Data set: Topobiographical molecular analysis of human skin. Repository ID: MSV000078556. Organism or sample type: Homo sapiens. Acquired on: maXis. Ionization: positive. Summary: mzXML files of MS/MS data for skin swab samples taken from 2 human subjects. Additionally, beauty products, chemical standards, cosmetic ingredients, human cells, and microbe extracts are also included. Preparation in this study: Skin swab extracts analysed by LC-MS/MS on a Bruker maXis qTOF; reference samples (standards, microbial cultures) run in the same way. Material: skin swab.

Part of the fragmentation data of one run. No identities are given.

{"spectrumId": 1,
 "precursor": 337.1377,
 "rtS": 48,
 "peaks": [[85.9460, 44], [116.0444, 42], [119.0472, 38], [124.9168, 49], [137.0573, 42], [138.0614, 44], [139.0654, 40], [151.0656, 38], [151.0950, 38], [184.1089, 53], [210.0859, 45], [222.1391, 38], [249.1608, 100], [251.0864, 47], [252.9456, 45], [255.1640, 51], [255.9714, 44], [264.0377, 38], [276.1306, 47], [317.1457, 45], [318.1273, 53], [333.2437, 40]]}

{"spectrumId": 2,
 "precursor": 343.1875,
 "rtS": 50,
 "peaks": [[105.0326, 43], [109.0983, 7], [157.0849, 7], [163.0755, 100], [164.0733, 7], [181.0435, 5], [185.1665, 5], [213.1652, 13], [226.1601, 7], [238.1447, 6], [249.1651, 6], [250.1704, 10], [272.1702, 6], [297.1429, 7], [299.1205, 6], [307.0576, 6], [314.0585, 7], [315.0353, 6], [326.1603, 8], [332.1883, 6], [340.6982, 8], [341.2108, 7]]}

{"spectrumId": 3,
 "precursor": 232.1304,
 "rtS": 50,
 "peaks": [[94.0663, 7], [95.0595, 8], [96.0640, 4], [97.0990, 4], [103.0537, 9], [105.0354, 4], [106.0627, 4], [107.0190, 5], [108.0810, 4], [109.0767, 5], [111.0236, 4], [120.1453, 4], [125.0257, 4], [135.0802, 4], [144.9580, 4], [146.0421, 4], [169.0391, 4], [181.0810, 4], [188.1188, 100], [189.1204, 24], [199.0954, 5], [230.0954, 10]]}

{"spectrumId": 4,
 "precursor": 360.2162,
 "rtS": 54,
 "peaks": [[76.9591, 5], [92.9189, 5], [103.8525, 5], [105.0329, 35], [106.0406, 6], [130.1030, 6], [131.0846, 5], [143.0801, 5], [161.0117, 5], [162.8842, 5], [163.0746, 100], [164.0789, 17], [175.8721, 5], [177.0898, 5], [204.0774, 5], [213.0851, 5], [216.1110, 5], [245.1328, 5], [280.1064, 5], [331.2251, 6], [337.1827, 5], [341.8502, 5]]}

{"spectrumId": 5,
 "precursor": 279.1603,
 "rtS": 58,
 "peaks": [[91.0528, 17], [92.0584, 10], [107.0489, 10], [111.0572, 6], [116.0702, 72], [119.0506, 19], [131.0589, 7], [135.9482, 6], [136.0761, 100], [137.0798, 16], [145.0490, 6], [147.0426, 10], [149.0198, 6], [157.0874, 6], [168.9926, 6], [174.1050, 12], [205.0358, 6], [219.0592, 16], [229.1640, 6], [234.1115, 6], [262.1093, 10], [277.1292, 13]]}

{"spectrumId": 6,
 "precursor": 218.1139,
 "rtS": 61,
 "peaks": [[104.0512, 34], [105.0321, 39], [120.0430, 36], [120.0822, 36], [131.0618, 34], [141.0964, 61], [145.0772, 100], [146.0805, 69], [158.0676, 64], [162.0782, 80], [167.0673, 52], [173.0454, 55], [173.0892, 67], [174.1015, 70], [175.0872, 39], [175.1056, 39], [184.0442, 41], [185.0193, 34], [189.0382, 45], [191.0610, 56], [209.0732, 42], [212.7573, 34]]}

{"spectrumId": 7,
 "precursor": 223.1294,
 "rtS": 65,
 "peaks": [[79.1054, 7], [103.0557, 13], [105.1208, 6], [112.1536, 6], [120.0795, 57], [120.9939, 7], [121.0819, 6], [125.0680, 7], [145.0250, 6], [149.0635, 7], [153.9064, 7], [158.0009, 6], [166.0860, 100], [167.0896, 19], [168.0195, 7], [177.1028, 22], [179.1038, 6], [189.0901, 6], [189.1202, 8], [202.0713, 6], [205.0984, 8], [219.1562, 7]]}

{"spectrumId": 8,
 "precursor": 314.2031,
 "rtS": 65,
 "peaks": [[104.9740, 4], [105.0331, 24], [106.0401, 4], [115.0506, 4], [138.0777, 5], [141.1034, 5], [148.9591, 4], [149.0595, 100], [150.0621, 16], [157.0849, 4], [164.0688, 4], [177.0977, 5], [180.0851, 8], [247.0073, 5], [251.1337, 5], [252.1209, 4], [253.2683, 5], [267.0413, 4], [290.2836, 5], [295.1516, 5], [297.0607, 5], [297.0916, 5]]}

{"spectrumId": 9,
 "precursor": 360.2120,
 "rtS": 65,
 "peaks": [[105.0340, 38], [106.0401, 5], [116.0701, 5], [123.0439, 4], [163.0751, 100], [164.0769, 13], [179.9670, 5], [204.0840, 5], [209.1503, 5], [211.0958, 5], [213.1577, 4], [224.0875, 5], [231.0248, 5], [233.0845, 5], [245.1297, 5], [262.0867, 5], [271.1379, 5], [287.1214, 5], [289.0450, 5], [343.1491, 5], [358.2133, 5], [360.2106, 4]]}

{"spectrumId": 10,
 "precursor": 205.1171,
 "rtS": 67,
 "peaks": [[115.0543, 11], [117.0561, 9], [118.0644, 13], [119.0679, 2], [130.0652, 5], [132.0815, 3], [140.0497, 2], [141.0897, 6], [142.0661, 4], [143.0733, 9], [144.0794, 11], [145.0834, 2], [146.0598, 27], [147.0637, 6], [159.0913, 4], [170.0604, 4], [187.0949, 2], [188.0707, 100], [189.0739, 14], [203.0893, 2]]}

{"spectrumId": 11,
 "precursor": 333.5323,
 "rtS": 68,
 "peaks": [[98.0575, 6], [105.0336, 19], [110.0715, 10], [113.9337, 4], [129.1027, 5], [143.9376, 5], [149.0593, 100], [150.0622, 18], [151.0657, 6], [155.0383, 5], [159.1128, 5], [165.1428, 5], [188.0679, 5], [190.0895, 5], [199.0753, 5], [270.1482, 6], [305.1584, 5], [309.1029, 5], [314.1731, 13], [315.1183, 11], [327.8305, 6], [328.1601, 5]]}

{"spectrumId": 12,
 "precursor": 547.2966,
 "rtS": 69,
 "peaks": [[118.0634, 9], [132.0799, 7], [142.0691, 5], [144.0806, 9], [146.0599, 49], [147.0631, 9], [159.0910, 8], [163.0746, 4], [170.0609, 9], [171.0616, 4], [188.0703, 85], [189.0687, 9], [205.0971, 100], [206.0986, 15], [207.1109, 7], [236.8945, 5], [286.1721, 5], [337.1050, 17], [340.1503, 4], [365.1313, 6], [365.1750, 5], [508.9715, 5]]}

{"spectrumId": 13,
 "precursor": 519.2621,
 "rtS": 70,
 "peaks": [[105.0658, 3], [118.0654, 11], [130.0670, 3], [132.0805, 5], [143.0727, 5], [144.0791, 16], [146.0601, 56], [147.0647, 5], [155.0581, 4], [159.0900, 5], [170.0604, 9], [188.0705, 64], [188.8141, 3], [189.0748, 16], [190.0818, 3], [204.7683, 3], [205.0963, 100], [206.1012, 6], [208.1108, 3], [284.1207, 3], [319.0502, 3], [508.4962, 3]]}

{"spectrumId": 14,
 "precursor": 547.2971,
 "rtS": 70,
 "peaks": [[104.0634, 3], [117.0664, 3], [118.0622, 7], [124.0494, 3], [127.0504, 3], [130.0645, 4], [132.0785, 6], [144.0795, 7], [145.0829, 4], [146.0599, 44], [159.0898, 6], [170.0576, 9], [188.0708, 100], [189.0713, 9], [190.0764, 4], [205.0964, 99], [206.0986, 26], [207.1092, 4], [337.1040, 16], [341.0052, 3], [366.1539, 4], [403.1447, 4]]}

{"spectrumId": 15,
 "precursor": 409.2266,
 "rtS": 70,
 "peaks": [[89.0144, 3], [106.0504, 3], [115.0549, 4], [118.0650, 20], [127.0571, 3], [132.0811, 7], [133.0864, 6], [142.0630, 6], [144.0806, 9], [146.0594, 26], [147.0624, 9], [151.0144, 4], [159.0950, 7], [160.0771, 4], [170.0572, 5], [185.1140, 4], [188.0704, 73], [189.0723, 5], [205.0967, 100], [206.1000, 15], [269.1217, 4], [339.2268, 4]]}

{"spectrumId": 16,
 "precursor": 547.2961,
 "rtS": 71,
 "peaks": [[105.0328, 4], [118.0641, 9], [130.0645, 4], [132.0790, 15], [133.9687, 5], [144.0786, 10], [145.0825, 8], [146.0608, 40], [159.0963, 7], [163.0758, 8], [170.0629, 5], [188.0704, 74], [189.0737, 17], [190.0774, 4], [205.0958, 100], [206.1005, 10], [207.1076, 8], [337.1057, 20], [338.1056, 6], [339.1223, 5], [343.1713, 4], [365.1407, 5]]}

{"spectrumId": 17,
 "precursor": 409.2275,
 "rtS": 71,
 "peaks": [[95.0566, 6], [105.0209, 6], [117.0576, 21], [118.0646, 43], [119.0690, 6], [132.0786, 9], [136.0410, 7], [142.0648, 27], [144.0803, 12], [146.0605, 67], [147.0655, 17], [159.0883, 12], [171.0590, 6], [187.8018, 6], [188.0704, 93], [189.0745, 22], [199.0612, 6], [204.1087, 6], [204.8963, 6], [205.0966, 100], [206.1007, 18], [238.1539, 7]]}

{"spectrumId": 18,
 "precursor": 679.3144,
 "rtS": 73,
 "peaks": [[129.0663, 10], [188.0679, 7], [205.0971, 14], [227.0786, 9], [295.0286, 10], [298.0348, 10], [337.1046, 31], [338.1035, 10], [339.1128, 8], [363.0729, 8], [365.1343, 100], [365.2369, 5], [366.1357, 17], [367.1446, 10], [378.4630, 8], [386.8682, 7], [394.1647, 8], [491.0455, 8], [527.8853, 8], [562.0248, 11], [600.2991, 7]]}

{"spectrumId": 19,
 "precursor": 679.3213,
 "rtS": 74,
 "peaks": [[149.0586, 6], [165.1019, 6], [188.0699, 7], [197.0157, 7], [291.0802, 5], [308.0759, 6], [335.1764, 6], [337.1044, 63], [338.1068, 8], [365.1374, 100], [366.1422, 33], [367.1357, 19], [376.8672, 6], [381.1716, 6], [387.4511, 6], [405.0591, 6], [410.1371, 6], [475.0301, 6], [514.4631, 6], [572.0719, 7], [586.5194, 7], [627.7855, 7]]}

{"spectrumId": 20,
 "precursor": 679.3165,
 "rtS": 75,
 "peaks": [[110.0704, 12], [165.9897, 8], [205.0985, 8], [226.0294, 6], [229.9955, 7], [246.9168, 7], [304.9847, 6], [317.0148, 8], [335.2213, 6], [337.0550, 6], [337.1047, 71], [338.1076, 18], [342.1996, 7], [364.7116, 7], [365.1362, 100], [365.3270, 7], [366.1378, 22], [369.1113, 13], [390.0033, 6], [437.2150, 6], [443.1051, 7], [522.0497, 7]]}

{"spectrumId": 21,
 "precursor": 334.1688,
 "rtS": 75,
 "peaks": [[105.0345, 17], [120.0887, 5], [130.0645, 9], [132.0841, 11], [134.8723, 7], [142.0688, 6], [149.0594, 100], [150.0633, 8], [151.0633, 6], [159.0939, 9], [177.1163, 6], [187.0859, 7], [205.0978, 6], [216.0180, 7], [223.1123, 6], [234.1056, 7], [249.0428, 6], [260.1013, 5], [269.1902, 6], [270.0684, 6], [309.0609, 6], [317.1145, 7]]}

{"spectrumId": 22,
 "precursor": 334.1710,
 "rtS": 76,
 "peaks": [[77.9091, 8], [105.0339, 47], [117.0576, 7], [130.0599, 7], [149.0591, 100], [150.0638, 9], [159.0903, 7], [170.0601, 13], [171.0667, 8], [185.1680, 9], [187.1702, 7], [194.9781, 7], [203.1468, 7], [210.8820, 7], [233.0723, 8], [277.0962, 7], [317.1113, 10], [318.1147, 5], [319.1104, 8], [332.1974, 9]]}

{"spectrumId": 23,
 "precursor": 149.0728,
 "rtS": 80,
 "peaks": [[105.0329, 100], [105.0718, 25], [106.0363, 28], [119.0082, 25], [121.0252, 25], [132.0092, 61], [137.0227, 43], [137.0446, 31], [139.0256, 32], [139.0748, 27]]}

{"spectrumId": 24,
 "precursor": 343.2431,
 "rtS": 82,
 "peaks": [[84.9279, 2], [105.0346, 22], [106.0323, 2], [116.0766, 2], [125.1058, 2], [136.0750, 2], [143.1134, 3], [147.9900, 2], [163.0755, 34], [164.0755, 7], [165.0202, 2], [167.0673, 2], [171.0928, 3], [183.0988, 100], [184.1008, 9], [185.1125, 4], [198.8621, 3], [266.7587, 2], [281.1857, 2], [299.0964, 2], [306.0516, 3], [325.1900, 2]]}

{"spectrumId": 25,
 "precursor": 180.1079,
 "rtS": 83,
 "peaks": [[91.0273, 9], [95.0857, 9], [100.0363, 20], [105.0311, 13], [105.0698, 9], [107.0849, 18], [118.0476, 13], [121.0406, 10], [125.0613, 11], [125.0936, 15], [137.0331, 9], [139.9673, 25], [143.1059, 100], [144.0617, 11], [151.0804, 11], [153.0788, 11], [155.0457, 13], [161.0597, 10], [161.1001, 10], [162.0818, 11], [171.0849, 66], [177.9880, 9]]}

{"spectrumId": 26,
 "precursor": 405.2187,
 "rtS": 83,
 "peaks": [[96.9952, 6], [123.0130, 6], [126.0974, 8], [137.0229, 6], [143.1102, 7], [155.0391, 13], [156.0227, 6], [163.0466, 6], [181.0513, 13], [199.0609, 21], [217.0724, 18], [218.0808, 6], [219.2033, 6], [229.1189, 6], [245.0682, 100], [246.0726, 12], [263.0790, 28], [264.1057, 6], [274.0498, 6], [359.1745, 19], [360.1771, 8], [361.1661, 9]]}

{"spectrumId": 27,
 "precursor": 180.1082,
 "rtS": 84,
 "peaks": [[89.0426, 14], [97.9729, 11], [100.0364, 13], [107.0869, 13], [108.0893, 13], [108.9987, 12], [109.0394, 15], [109.1025, 15], [121.1063, 12], [128.0519, 14], [134.0354, 17], [137.0587, 13], [141.9570, 25], [143.1062, 91], [144.1107, 16], [147.0121, 13], [158.0834, 13], [161.0623, 12], [162.0794, 13], [164.0767, 12], [170.0774, 14], [171.0849, 100]]}

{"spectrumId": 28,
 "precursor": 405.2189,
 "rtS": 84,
 "peaks": [[108.9966, 7], [127.0042, 9], [137.0243, 7], [147.0338, 6], [163.0771, 6], [181.0551, 21], [183.1028, 7], [199.0637, 22], [217.0706, 11], [229.1171, 10], [243.0237, 7], [244.8466, 7], [245.0705, 100], [246.0727, 19], [247.0696, 6], [263.0276, 7], [263.0810, 44], [324.1241, 7], [341.1610, 11], [342.1673, 10], [359.1763, 23], [360.1784, 8]]}

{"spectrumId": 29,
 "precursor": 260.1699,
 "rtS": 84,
 "peaks": [[105.0332, 8], [117.0318, 8], [125.0948, 13], [132.0996, 13], [132.8915, 9], [143.1056, 19], [144.0657, 9], [147.1544, 8], [170.0671, 9], [171.0862, 40], [174.2070, 7], [179.0826, 8], [180.0906, 100], [181.0567, 12], [198.1124, 11], [199.0601, 19], [217.0724, 10], [242.0226, 14], [242.1658, 11], [243.0280, 24], [245.0700, 12], [258.2524, 10]]}

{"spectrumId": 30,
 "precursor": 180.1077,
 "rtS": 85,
 "peaks": [[103.8971, 16], [107.0849, 17], [109.0423, 17], [113.9602, 15], [123.0416, 15], [124.9902, 17], [125.0933, 15], [127.0548, 16], [134.0423, 15], [141.0893, 15], [141.9601, 32], [143.1057, 60], [144.1142, 17], [144.9963, 15], [145.0826, 16], [151.0555, 17], [152.0546, 15], [153.1279, 14], [161.1001, 15], [162.0795, 16], [164.1376, 15], [171.0851, 100]]}

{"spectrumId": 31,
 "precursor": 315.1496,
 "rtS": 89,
 "peaks": [[105.0330, 41], [106.0332, 5], [144.1119, 5], [149.0593, 100], [150.0618, 22], [151.0699, 7], [173.0385, 5], [183.0933, 5], [186.8739, 6], [189.1203, 5], [195.0449, 12], [213.0214, 5], [233.2243, 5], [238.0282, 5], [253.0754, 5], [254.1457, 5], [285.1003, 5], [295.1722, 5], [296.0303, 5], [297.1397, 5]]}

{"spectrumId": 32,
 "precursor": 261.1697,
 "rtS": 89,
 "peaks": [[115.0540, 8], [117.0549, 9], [125.0947, 8], [130.0509, 49], [132.0791, 39], [132.1019, 100], [133.1058, 26], [143.0706, 9], [144.0755, 23], [145.1185, 9], [150.0567, 8], [153.1132, 9], [159.0916, 30], [180.0870, 9], [188.0690, 9], [197.1302, 15], [198.1114, 40], [213.0869, 13], [215.0343, 9], [232.9146, 9], [244.1183, 33], [245.0913, 28]]}

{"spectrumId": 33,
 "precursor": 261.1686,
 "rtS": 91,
 "peaks": [[108.9488, 7], [130.0479, 12], [132.1024, 100], [133.1079, 7], [142.0492, 9], [143.1048, 13], [144.0766, 19], [152.1085, 7], [165.0661, 8], [167.0647, 6], [167.0862, 7], [170.0632, 11], [170.1190, 7], [198.1130, 34], [199.0640, 9], [215.1369, 11], [217.1416, 6], [241.1149, 7], [244.1186, 29], [245.0674, 13], [245.0928, 16], [245.1211, 17]]}

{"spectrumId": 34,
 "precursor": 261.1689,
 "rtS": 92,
 "peaks": [[112.9722, 11], [117.0620, 12], [119.0495, 9], [123.1189, 9], [130.0486, 26], [132.1022, 100], [133.0818, 10], [133.1091, 10], [142.0537, 10], [143.1087, 16], [159.0940, 19], [167.0777, 17], [169.0832, 9], [177.1243, 9], [181.0509, 9], [188.9809, 9], [198.1123, 38], [199.0388, 10], [199.8447, 10], [233.0634, 11], [244.1187, 79], [245.0939, 15]]}

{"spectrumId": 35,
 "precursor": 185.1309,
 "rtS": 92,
 "peaks": [[103.0416, 5], [118.9432, 6], [118.9692, 5], [120.0517, 6], [127.9754, 5], [141.9580, 18], [143.9782, 7], [152.9878, 5], [155.0754, 5], [158.9722, 5], [159.9700, 5], [161.0143, 5], [162.0732, 6], [163.0188, 7], [163.9456, 5], [165.0560, 6], [165.0867, 15], [167.1032, 10], [170.0578, 6], [181.0757, 6], [181.9544, 5], [183.0991, 100]]}

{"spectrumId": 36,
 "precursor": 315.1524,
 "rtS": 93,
 "peaks": [[105.0325, 14], [139.1148, 3], [143.0113, 3], [148.9592, 3], [149.0596, 100], [150.0613, 15], [171.9939, 3], [195.0616, 3], [197.0829, 3], [198.0166, 3], [199.0838, 4], [202.9940, 3], [233.0968, 3], [253.1040, 3], [254.1299, 4], [257.1022, 4], [271.8687, 3], [272.9714, 3], [280.1998, 4], [305.9232, 4], [313.1292, 3], [313.3087, 3]]}

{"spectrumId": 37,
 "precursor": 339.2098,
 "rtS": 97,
 "peaks": [[115.0826, 4], [121.1019, 4], [136.0734, 4], [152.1404, 4], [153.0148, 4], [181.0831, 100], [182.0910, 9], [185.0409, 4], [205.1127, 4], [219.0237, 4], [220.0549, 4], [231.0914, 5], [233.0268, 4], [249.1306, 4], [253.0026, 4], [257.1244, 5], [265.0241, 4], [293.0443, 4], [309.2182, 4], [313.2169, 5], [321.1050, 6], [337.1048, 75]]}

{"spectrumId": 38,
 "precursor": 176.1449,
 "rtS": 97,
 "peaks": [[97.0649, 29], [97.9670, 14], [111.0833, 9], [114.0525, 6], [114.9703, 10], [117.0512, 6], [119.0473, 7], [123.0815, 7], [137.9610, 5], [138.1315, 6], [141.0907, 100], [142.0946, 6], [149.0150, 6], [151.0486, 5], [158.0059, 6], [158.9621, 5], [159.1007, 12], [160.0997, 5], [174.1545, 6]]}

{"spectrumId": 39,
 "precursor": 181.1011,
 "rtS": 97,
 "peaks": [[92.0565, 24], [97.9434, 27], [97.9669, 100], [98.9317, 22], [105.0698, 38], [109.1046, 21], [113.9676, 25], [117.0404, 26], [118.0191, 29], [123.0438, 27], [125.0658, 26], [125.0947, 21], [132.9947, 22], [137.0587, 66], [141.0539, 25], [141.0917, 50], [141.9566, 65], [155.0036, 23], [155.0729, 23], [165.0889, 26], [179.0650, 48], [179.1449, 26]]}

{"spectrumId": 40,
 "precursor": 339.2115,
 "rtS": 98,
 "peaks": [[109.0630, 6], [121.0931, 6], [134.0378, 6], [143.1039, 5], [147.9828, 6], [181.0839, 84], [182.0872, 11], [183.0979, 9], [184.0955, 5], [193.0009, 5], [199.1426, 5], [208.0993, 6], [213.9830, 6], [215.1422, 6], [216.2372, 5], [218.0479, 6], [228.8060, 7], [255.0975, 6], [294.0834, 5], [321.1061, 10], [335.4107, 5], [337.1035, 100]]}

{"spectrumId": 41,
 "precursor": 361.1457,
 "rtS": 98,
 "peaks": [[105.0326, 28], [106.0371, 6], [118.0687, 6], [123.0792, 7], [125.0241, 12], [140.0455, 17], [141.0444, 7], [155.0690, 15], [163.0390, 7], [163.0752, 100], [164.0819, 11], [176.1227, 7], [179.0001, 8], [180.0417, 6], [199.0592, 34], [200.0619, 7], [279.0858, 7], [294.1073, 7], [295.1824, 6], [331.6741, 7], [343.0996, 8], [351.1810, 7]]}

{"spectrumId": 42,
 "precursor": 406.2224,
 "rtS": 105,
 "peaks": [[110.0703, 70], [130.0462, 26], [147.0762, 34], [183.1112, 99], [211.1070, 56], [223.0947, 26], [233.0773, 21], [239.1115, 43], [243.0848, 21], [258.1083, 35], [298.1388, 63], [301.1320, 92], [302.1333, 23], [315.1093, 21], [379.1643, 24], [388.1727, 100], [388.6714, 58], [389.1665, 26], [397.1739, 99], [397.6770, 33], [397.7134, 24], [399.1843, 26]]}

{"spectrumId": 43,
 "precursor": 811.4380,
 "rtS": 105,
 "peaks": [[110.0717, 100], [111.0731, 18], [134.9692, 14], [161.0984, 16], [183.1105, 26], [193.1084, 16], [195.0818, 23], [196.0958, 15], [211.1094, 19], [221.1049, 15], [222.0872, 15], [228.0965, 15], [239.1143, 42], [240.1182, 15], [241.0821, 17], [267.1050, 24], [285.1160, 32], [316.1195, 15], [350.1475, 17], [472.2280, 23], [613.5735, 17], [649.7245, 17]]}

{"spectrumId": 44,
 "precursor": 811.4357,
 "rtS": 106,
 "peaks": [[110.0701, 100], [122.0720, 63], [181.0542, 66], [183.1120, 76], [189.0819, 63], [193.1085, 68], [211.1288, 61], [212.1052, 61], [216.1289, 63], [239.1168, 82], [280.1253, 87], [363.1713, 61], [374.0815, 61], [386.0238, 74], [486.9650, 61], [496.4443, 66], [552.4451, 76], [562.0953, 66], [592.0990, 66], [658.5171, 74], [703.6980, 74], [705.6932, 76]]}

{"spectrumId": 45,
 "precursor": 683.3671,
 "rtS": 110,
 "peaks": [[110.0731, 88], [156.0724, 24], [160.9033, 22], [161.0875, 25], [167.0931, 25], [169.0573, 22], [296.1397, 23], [329.0287, 24], [337.1049, 38], [339.0987, 25], [365.1455, 100], [366.1403, 51], [367.1485, 24], [497.2070, 24], [512.5845, 28], [516.2645, 41], [561.8318, 34], [630.5089, 30], [633.2878, 26], [638.8139, 32], [651.5916, 25], [670.0428, 25]]}

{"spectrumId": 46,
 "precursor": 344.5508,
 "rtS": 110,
 "peaks": [[87.9931, 6], [105.0340, 38], [111.0970, 6], [124.9858, 7], [159.0724, 6], [160.9891, 6], [163.0757, 100], [164.0769, 18], [165.0819, 5], [175.1162, 6], [184.1117, 5], [194.0797, 6], [211.1026, 9], [254.0950, 6], [290.1584, 5], [296.0268, 6], [302.0611, 5], [313.0693, 6], [324.0274, 5], [334.1411, 5], [338.8461, 5], [342.1785, 7]]}

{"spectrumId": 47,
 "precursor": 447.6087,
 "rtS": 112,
 "peaks": [[110.0719, 75], [126.0573, 49], [186.1265, 64], [196.1071, 51], [235.0911, 59], [249.1549, 53], [253.0932, 85], [254.0918, 51], [262.1384, 100], [285.2077, 54], [293.8210, 47], [314.1809, 90], [329.1767, 56], [335.1705, 49], [352.1671, 56], [371.3909, 58], [426.2235, 56], [431.2204, 56], [438.9547, 51], [441.8934, 73], [445.2398, 47], [445.8509, 68]]}

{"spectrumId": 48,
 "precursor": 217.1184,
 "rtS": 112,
 "peaks": [[105.0271, 6], [115.0528, 19], [116.0573, 8], [120.1280, 7], [127.8428, 5], [130.0635, 7], [132.9764, 6], [142.0679, 5], [143.0735, 17], [144.0802, 100], [145.0827, 23], [155.0686, 6], [156.0774, 5], [157.0825, 9], [158.0984, 7], [160.9941, 6], [171.0278, 7], [171.0939, 7], [173.1123, 6], [188.0690, 6], [196.0932, 6], [204.0804, 7]]}

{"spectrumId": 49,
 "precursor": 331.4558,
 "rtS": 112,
 "peaks": [[105.0331, 28], [109.0859, 7], [127.1558, 8], [131.0482, 7], [145.0634, 8], [148.0530, 8], [149.0596, 100], [150.0604, 13], [183.0970, 7], [190.0374, 6], [228.0247, 7], [243.1105, 8], [262.1094, 7], [265.0156, 7], [265.0425, 7], [284.1040, 7], [297.2049, 7], [313.1502, 7], [315.1238, 10], [329.1204, 7], [329.1895, 7], [329.6674, 8]]}

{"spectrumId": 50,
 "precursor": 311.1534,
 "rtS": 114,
 "peaks": [[121.0384, 13], [125.1370, 9], [126.0952, 8], [139.0522, 10], [144.0450, 8], [151.0364, 8], [153.0862, 10], [156.0823, 10], [166.0845, 8], [169.1323, 9], [215.0547, 7], [215.1404, 14], [220.0668, 8], [249.1219, 8], [256.2739, 7], [257.1850, 8], [284.0303, 8], [285.0633, 8], [293.1125, 100], [294.1158, 10], [296.1671, 8], [309.1845, 10]]}

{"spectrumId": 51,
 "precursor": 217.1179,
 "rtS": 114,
 "peaks": [[99.0445, 8], [105.0302, 14], [111.0467, 8], [115.0528, 20], [125.0947, 9], [128.0632, 16], [130.0728, 12], [143.0897, 9], [144.0803, 100], [145.0842, 18], [147.1158, 8], [156.0838, 12], [160.9891, 9], [165.0575, 13], [169.0159, 9], [171.0949, 12], [176.9259, 15], [178.0304, 8], [178.9974, 18], [183.1095, 9], [209.0617, 11], [215.0693, 10]]}

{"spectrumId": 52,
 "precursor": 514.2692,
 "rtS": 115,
 "peaks": [[110.0750, 28], [148.0620, 36], [183.1129, 29], [235.0922, 100], [249.0986, 22], [267.1083, 33], [399.1823, 23], [409.1695, 47], [431.6782, 19], [440.6893, 47], [441.7010, 20], [496.2107, 44], [496.7083, 23], [497.2069, 26], [505.2154, 94], [505.7103, 74], [506.4671, 22], [506.7124, 30], [509.2491, 22], [510.9204, 22], [512.2422, 30], [512.4567, 23]]}

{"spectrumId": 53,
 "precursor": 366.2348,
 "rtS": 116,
 "peaks": [[107.0870, 86], [121.0822, 83], [136.0743, 83], [141.1106, 79], [153.0984, 76], [171.0772, 83], [187.1050, 79], [196.9879, 97], [204.0037, 86], [204.9846, 83], [247.1074, 79], [267.1212, 86], [283.1262, 83], [290.1526, 79], [302.7319, 90], [326.2072, 83], [342.1996, 79], [351.1661, 83], [351.8445, 100], [360.1881, 90], [360.4183, 93], [360.9696, 83]]}

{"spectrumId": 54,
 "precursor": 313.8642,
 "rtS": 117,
 "peaks": [[105.0330, 20], [110.0705, 10], [115.0399, 5], [139.0491, 6], [149.0589, 100], [150.0623, 10], [159.1039, 5], [176.0356, 5], [179.0718, 5], [181.0542, 6], [207.1051, 6], [216.0822, 7], [216.1207, 9], [217.0830, 6], [225.0636, 6], [237.1272, 6], [243.1445, 5], [266.1888, 8], [294.8326, 16], [302.7387, 5], [309.1308, 6], [312.1864, 8]]}

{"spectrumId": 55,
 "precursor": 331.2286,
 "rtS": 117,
 "peaks": [[105.0329, 14], [112.0905, 8], [116.0487, 7], [130.1613, 11], [149.0595, 100], [154.9367, 7], [159.0848, 13], [199.0950, 14], [212.0966, 9], [216.0442, 8], [219.0561, 10], [225.1275, 7], [229.1700, 7], [250.1736, 8], [254.0917, 8], [256.0669, 9], [268.1224, 11], [278.1516, 13], [293.1532, 7], [304.6757, 9], [315.1412, 10], [319.1460, 8]]}

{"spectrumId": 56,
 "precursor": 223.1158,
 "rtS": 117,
 "peaks": [[96.9757, 36], [108.0848, 34], [134.0907, 34], [135.0803, 34], [144.0784, 42], [153.0148, 40], [156.9939, 39], [158.1109, 34], [161.1056, 36], [166.0845, 34], [170.0307, 37], [180.1191, 36], [181.0570, 36], [183.0799, 39], [187.1104, 36], [205.0866, 61], [207.0494, 45], [207.0971, 100], [209.0670, 39], [215.0343, 40], [218.1801, 40], [221.0802, 37]]}

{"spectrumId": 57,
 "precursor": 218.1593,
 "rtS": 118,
 "peaks": [[99.0447, 5], [105.0352, 4], [116.0702, 4], [123.0130, 5], [123.0806, 9], [125.0628, 9], [125.0933, 5], [126.0662, 5], [144.0784, 5], [151.1122, 5], [155.1054, 7], [156.0749, 7], [165.0891, 16], [166.0896, 6], [181.0864, 5], [183.1000, 100], [184.1047, 16], [185.1126, 5], [189.0225, 5], [201.1104, 9], [202.1150, 6], [216.1086, 6]]}

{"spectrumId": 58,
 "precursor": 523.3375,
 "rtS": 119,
 "peaks": [[129.1017, 100], [140.0426, 33], [156.0749, 39], [165.0509, 29], [215.0664, 29], [226.1562, 51], [244.1253, 30], [291.0837, 39], [337.0972, 49], [341.2202, 33], [358.2548, 36], [365.1356, 35], [366.1272, 35], [391.7094, 39], [408.2170, 33], [421.7061, 29], [478.1730, 35], [480.4889, 46], [507.5066, 54], [507.9941, 46], [520.2613, 29], [521.2368, 35]]}

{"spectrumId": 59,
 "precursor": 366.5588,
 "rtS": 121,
 "peaks": [[101.0251, 60], [110.0718, 88], [121.0603, 56], [126.0499, 58], [149.0635, 60], [159.1116, 72], [186.1189, 56], [189.1093, 58], [198.0849, 60], [217.0845, 60], [252.1746, 58], [253.0979, 79], [269.1158, 56], [280.1215, 100], [283.1127, 58], [298.1399, 58], [300.1599, 67], [311.1915, 60], [314.1712, 70], [360.7202, 77], [361.1924, 60], [363.9448, 63]]}

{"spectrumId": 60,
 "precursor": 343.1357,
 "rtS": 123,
 "peaks": [[91.0538, 6], [97.0363, 6], [97.9866, 6], [105.0347, 27], [121.0690, 7], [125.0590, 6], [130.0667, 7], [140.0449, 11], [144.1022, 6], [153.0467, 10], [155.0661, 11], [163.0748, 100], [164.0789, 16], [177.0553, 7], [181.0488, 43], [195.0739, 7], [199.0595, 7], [293.1157, 7], [325.0917, 7], [327.0981, 6], [341.1531, 9], [341.1850, 8]]}
